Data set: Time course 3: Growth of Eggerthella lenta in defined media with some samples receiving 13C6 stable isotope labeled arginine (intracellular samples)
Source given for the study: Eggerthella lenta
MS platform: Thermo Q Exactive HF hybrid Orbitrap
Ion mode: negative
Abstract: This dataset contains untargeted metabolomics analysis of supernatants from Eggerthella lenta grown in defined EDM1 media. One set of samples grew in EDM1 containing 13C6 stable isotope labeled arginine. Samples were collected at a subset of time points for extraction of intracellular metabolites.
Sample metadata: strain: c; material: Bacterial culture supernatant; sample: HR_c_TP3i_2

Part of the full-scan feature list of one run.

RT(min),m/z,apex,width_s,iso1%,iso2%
6.98,98.9392,1.4e5,6,-,-
6.98,406.7690,1.5e4,9,-,-
7.00,90.9871,4.3e4,4,-,-
7.00,115.9158,3.8e4,5,-,-
7.00,144.9159,1.8e4,8,-,-
7.00,215.9739,1.6e4,9,-,-
7.00,116.9239,1.4e4,5,-,-
7.01,61.9883,1.8e5,5,-,-
7.01,196.9470,1.5e4,20,-,-
7.01,364.8701,1.5e4,13,-,-
7.02,118.0510,1.1e5,20,-,-
7.02,200.8900,7.1e4,15,-,-
7.02,358.8515,4.6e4,10,-,-
7.02,442.8131,3.0e4,6,-,-
7.02,360.8515,2.7e4,6,-,-
7.02,444.8131,2.5e4,6,-,-
7.02,276.8902,2.4e4,7,-,-
7.02,180.9310,2.4e4,16,-,-
7.02,218.9635,1.5e4,12,-,-
7.02,313.8727,1.5e4,11,-,-
7.03,145.9497,6.7e4,9,-,-
7.03,91.0200,4.5e4,11,-,-
7.03,120.9277,2.6e4,11,-,-
7.03,368.8128,2.1e4,10,-,-
7.04,128.0628,1.3e4,5,-,-
7.07,132.8679,5.6e4,7,-,-
7.07,172.9580,3.3e4,10,-,-
7.08,328.8103,1.5e5,6,24,12
7.08,98.0248,1.2e5,123,-,-
7.08,194.9243,5.4e4,8,-,-
7.08,116.9528,3.5e4,4,-,-
7.08,162.9399,3.1e4,8,-,-
7.08,217.8801,2.8e4,15,-,-
7.08,190.8612,2.5e4,11,-,-
7.08,326.8160,1.9e4,5,-,-
7.08,348.8220,1.6e4,5,-,-
7.09,90.9881,4.8e4,14,-,-
7.09,131.0543,2.9e4,26,-,-
7.09,170.8709,1.9e4,5,-,-
7.09,161.0457,1.6e4,29,-,-
7.09,100.6487,1.5e4,6,-,-
7.11,180.0667,2.7e4,3,-,-
7.11,280.9085,2.5e4,13,-,-
7.11,84.0091,1.3e4,17,-,-
7.11,115.8980,2.0e5,5,-,-
7.11,100.9261,6.1e4,10,-,-
7.11,115.9137,3.8e4,17,-,-
7.11,188.9420,2.3e4,5,-,-
7.11,189.9317,2.0e4,23,-,-
7.11,447.0690,1.8e4,3,-,-
7.11,214.9354,1.7e4,5,-,-
7.11,315.9383,1.6e4,11,-,-
7.11,115.5701,1.5e4,29,-,-
7.12,276.0178,1.8e5,5,8,31
7.12,213.0100,1.8e5,4,-,-
7.12,186.0228,1.4e5,3,-,-
7.12,232.9315,1.3e5,5,24,-
7.12,115.9168,8.7e4,7,-,-
7.12,236.9530,6.8e4,6,-,-
7.12,229.9374,5.2e4,5,-,-
7.12,105.9894,5.1e4,34,-,-
7.12,363.1077,4.3e4,3,-,-
7.12,183.9343,4.1e4,10,-,-
7.12,317.0210,2.8e4,3,-,-
7.12,248.9867,2.7e4,3,-,-
7.12,308.9980,2.6e4,3,-,-
7.12,321.0155,2.4e4,5,-,-
7.12,84.9387,2.2e4,31,-,-
7.12,145.9307,2.2e4,28,-,-
7.12,219.9500,2.0e4,5,-,-
7.12,186.9340,1.8e4,7,-,-
7.12,112.9880,1.5e4,5,-,-
7.12,184.8898,1.4e4,10,-,-
7.12,133.9237,1.4e4,19,-,-
7.14,275.0101,4.6e4,4,-,-
7.14,233.9305,4.0e4,23,-,-
7.14,97.9314,3.5e4,31,-,-
7.14,406.1049,1.9e4,3,-,-
7.14,248.9219,1.4e4,4,-,-
7.15,114.9341,1.8e5,15,-,-
7.15,83.9307,3.0e4,9,-,-
7.15,168.9811,2.5e4,33,-,-
7.15,126.0309,2.0e4,43,-,-
7.15,85.9997,1.7e4,29,-,-
7.15,201.9578,1.3e4,11,-,-
7.16,135.8948,1.9e5,31,7,-
7.16,130.0509,1.7e5,24,-,-
7.16,129.9363,1.6e5,20,-,-
7.16,132.9002,9.8e4,30,-,-
7.16,174.9262,8.3e4,27,-,-
7.16,129.0387,7.5e4,25,-,-
7.16,68.9958,6.9e4,26,-,-
7.16,272.8205,5.1e4,13,-,-
7.16,274.8904,4.1e4,16,-,-
7.16,130.9365,2.2e4,19,-,-
7.16,280.0136,2.2e4,5,-,-
7.16,128.0615,1.9e4,21,-,-
7.16,157.9314,1.7e4,4,-,-
7.16,207.0513,1.6e4,11,-,-
7.17,122.9756,3.3e4,15,-,-
7.17,138.8900,2.3e4,12,-,-
7.17,231.8711,2.1e4,10,-,-
7.17,182.8966,1.9e4,15,-,-
7.17,255.9271,1.9e4,9,-,-
7.17,342.8777,1.8e4,15,-,-
7.17,116.2729,1.8e4,17,-,-
7.17,216.8770,1.8e4,7,-,-
7.17,300.8153,1.8e4,19,-,-
7.17,234.8723,1.7e4,10,-,-
7.17,113.0076,1.5e4,21,-,-
7.17,276.8901,1.3e4,10,-,-
7.17,101.2197,1.3e4,15,-,-
7.18,195.9137,1.6e4,12,-,-
7.19,90.9335,3.1e4,5,-,-
7.19,192.9001,2.3e4,6,-,-
7.19,121.9046,2.1e4,26,-,-
7.20,328.8103,1.4e5,9,-,-
7.20,223.9087,1.3e5,31,-,-
7.20,137.8918,6.2e4,31,-,-
7.20,148.9187,3.2e4,5,-,-
7.20,136.9099,2.0e4,10,-,-
7.20,170.8709,1.8e4,6,-,-
7.20,317.8304,1.8e4,10,-,-
7.20,154.8688,1.7e4,8,-,-
7.20,344.8778,1.4e4,9,-,-
7.21,155.8657,7.7e4,10,-,-
7.21,275.8799,5.2e4,11,-,-
7.21,259.8164,3.3e4,8,-,-
7.21,134.9248,2.3e4,3,-,-
7.21,419.8529,1.8e4,11,-,-
7.21,326.8161,1.7e4,10,-,-
7.21,338.8594,1.7e4,25,-,-
7.21,215.8689,1.4e4,13,-,-
7.22,146.9386,1.9e5,20,-,-
7.22,163.8974,1.7e5,11,-,-
7.22,216.8539,1.3e5,24,-,-
7.22,153.8686,1.1e5,9,-,-
7.22,257.8193,9.5e4,10,-,-
7.22,255.8222,8.4e4,9,-,-
7.22,119.9075,6.6e4,12,-,-
7.22,165.8944,5.6e4,12,-,-
7.22,265.8511,5.6e4,11,-,-
7.22,100.9274,5.5e4,6,-,-
7.22,202.9291,5.0e4,20,-,-
7.22,180.8997,4.8e4,20,-,-
7.22,90.9875,4.5e4,8,-,-
7.22,102.9487,4.1e4,12,-,-
7.22,198.8646,3.8e4,20,-,-
7.22,267.8481,3.8e4,11,-,-
7.22,196.8948,3.6e4,11,-,-
7.22,335.9121,3.3e4,11,-,-
7.22,90.9336,3.3e4,8,-,-
7.22,224.9086,3.0e4,17,-,-
7.22,315.8339,2.9e4,8,-,-
7.22,178.9033,2.8e4,28,-,-
7.22,386.8415,2.7e4,10,-,-
7.22,225.8975,2.3e4,14,-,-
7.22,221.8426,2.0e4,10,-,-
7.22,372.8083,2.0e4,11,-,-
7.22,330.8086,1.9e4,9,-,-
7.22,209.9191,1.9e4,6,-,-
7.22,211.8856,1.7e4,12,-,-
7.22,174.8640,1.6e4,7,-,-
7.22,242.8544,1.6e4,9,-,-
7.22,148.9392,1.4e4,9,-,-
7.22,268.8775,1.4e4,10,-,-
7.22,336.8591,1.3e4,10,-,-
7.23,132.8679,9.0e4,9,-,-
7.23,325.8625,3.4e4,12,-,-
7.23,207.9188,2.3e4,16,-,-
7.23,236.8173,2.2e4,8,-,-
7.23,277.8769,2.1e4,7,-,-
7.23,101.9155,2.0e4,14,-,-
7.23,194.8559,1.8e4,10,-,-
7.23,295.8314,1.7e4,13,-,-
7.25,214.8594,1.7e4,28,-,-
7.25,307.8564,1.6e4,23,-,-
7.26,245.8490,2.9e4,21,-,-
7.26,188.9332,2.3e4,14,-,-
7.26,159.9392,2.0e4,25,-,-
7.27,217.8541,3.4e4,21,-,-
7.27,219.8455,3.1e4,9,-,-
7.27,171.8316,2.9e4,7,-,-
7.27,218.8535,2.1e4,10,-,-
7.27,115.9309,2.0e4,14,-,-
7.27,92.9291,1.3e4,11,-,-
7.28,136.8629,3.1e4,9,-,-
7.28,193.0701,2.6e4,13,-,-
7.28,261.8512,1.7e4,11,-,-
7.28,403.8789,1.6e4,10,-,-
7.29,144.8918,1.3e5,17,-,-
7.29,244.8488,1.3e5,23,-,-
7.29,161.9137,1.2e5,24,-,-
7.29,201.8592,8.4e4,20,-,-
7.29,234.8200,8.2e4,9,-,-
7.29,116.9050,6.8e4,22,-,-
7.29,134.8655,6.7e4,11,-,-
7.29,169.8339,6.7e4,6,-,-
7.29,199.8511,6.3e4,23,-,-
7.29,167.8367,4.9e4,7,-,-
